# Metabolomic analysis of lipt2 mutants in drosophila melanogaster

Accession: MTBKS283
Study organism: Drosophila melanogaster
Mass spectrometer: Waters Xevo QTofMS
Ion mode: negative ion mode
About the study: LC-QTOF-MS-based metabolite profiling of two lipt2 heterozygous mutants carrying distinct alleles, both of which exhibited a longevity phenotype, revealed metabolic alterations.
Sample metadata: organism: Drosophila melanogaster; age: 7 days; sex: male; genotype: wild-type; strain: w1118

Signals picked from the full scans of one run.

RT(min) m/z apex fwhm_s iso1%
7.79 112.088 2.0e0 9 -
7.81 241.964 4.1e0 4 -
7.82 174.958 7.1e0 7 -
7.83 165.022 7.7e0 6 -
7.83 129.101 3.0e0 7 -
7.85 482.955 4.1e0 6 -
7.86 87.042 5.8e0 18 -
7.87 72.940 3.0e0 7 -
7.88 128.964 1.2e1 5 -
7.88 158.991 9.1e0 8 -
7.88 175.091 5.1e0 5 -
7.89 102.959 7.1e0 7 -
7.89 91.004 4.8e0 8 -
7.89 282.144 2.0e0 9 -
7.90 89.027 7.2e0 6 -
7.93 121.033 3.0e0 7 -
7.95 547.955 3.0e0 6 -
7.96 188.977 1.3e1 4 -
7.96 142.021 1.3e1 5 -
7.99 226.966 2.0e0 5 -
8.00 114.057 4.1e0 5 -
8.01 228.126 1.4e1 4 -
8.01 143.074 6.1e0 5 -
8.01 157.995 5.1e0 6 -
8.02 201.033 3.0e0 5 -
8.04 70.947 3.0e0 8 -
8.06 89.020 6.1e0 8 -
8.06 103.042 3.0e0 10 -
8.08 280.126 3.0e0 8 -
8.09 172.834 3.0e0 8 -
8.10 143.031 8.0e0 6 -
8.13 218.006 1.3e1 15 -
8.16 158.091 1.0e1 17 -
8.17 242.970 1.1e1 11 -
8.17 166.975 4.4e0 5 -
8.18 154.089 6.1e0 9 -
8.20 101.031 2.0e0 5 -
8.21 241.056 2.0e0 4 -
8.22 144.067 9.1e0 6 -
8.22 168.832 3.0e0 3 -
8.24 219.013 4.1e0 6 -
8.25 158.989 1.2e1 18 -
8.27 87.043 6.1e0 4 -
8.27 120.038 3.0e0 12 -
8.28 128.960 1.3e1 8 -
8.28 188.971 1.1e1 8 -
8.28 111.084 9.1e0 7 -
8.29 129.056 1.4e1 4 -
8.29 170.831 4.1e0 4 -
8.30 170.085 1.5e1 13 -
8.30 191.021 3.0e0 7 -
8.34 529.933 3.0e0 8 -
8.34 96.043 2.0e0 4 -
8.35 111.080 7.6e0 5 -
8.36 203.988 4.1e0 9 -
8.37 99.046 4.1e0 4 -
8.39 128.004 6.1e0 6 -
8.41 402.994 5.1e0 6 -
8.41 128.001 5.1e0 8 -
8.44 60.016 1.1e1 21 -
8.44 505.978 5.7e0 4 -
8.44 169.046 3.0e0 7 -
8.45 102.952 7.9e0 4 -
8.48 543.959 1.5e1 5 -
8.48 221.006 7.1e0 4 -
8.48 105.016 6.1e0 6 -
8.50 574.899 9.1e0 4 -
8.50 201.029 6.1e0 6 -
8.51 87.046 5.1e0 3 -
8.53 179.057 3.0e0 3 -
8.55 218.009 1.1e1 6 -
8.56 89.023 8.1e0 13 -
8.56 374.996 3.0e0 5 -
8.57 128.961 1.5e1 4 -
8.58 60.019 9.3e0 18 -
8.63 156.106 2.0e0 6 -
8.64 172.092 3.0e0 6 -
8.66 218.005 1.4e1 6 -
8.66 299.002 8.1e0 11 -
8.66 61.017 4.1e0 6 -
8.69 219.002 5.1e0 4 -
8.69 103.036 2.0e0 8 -
8.71 143.025 5.8e0 7 -
8.71 70.949 5.1e0 5 -
8.71 590.911 3.0e0 8 -
8.72 116.973 3.0e0 8 -
8.72 103.036 2.0e0 8 -
8.73 220.989 5.1e0 5 -
8.76 144.972 6.1e0 6 -
8.76 105.010 3.3e0 6 -
8.76 170.838 3.0e0 5 -
8.77 114.051 5.1e0 8 -
8.78 128.959 1.2e1 14 -
8.78 240.970 1.0e1 7 -
8.78 73.031 4.1e0 6 -
8.80 155.068 1.1e1 10 -
8.81 168.837 9.1e0 3 -
8.83 589.947 1.2e1 3 -
8.85 129.019 5.4e0 5 -
8.85 126.932 3.0e0 7 -
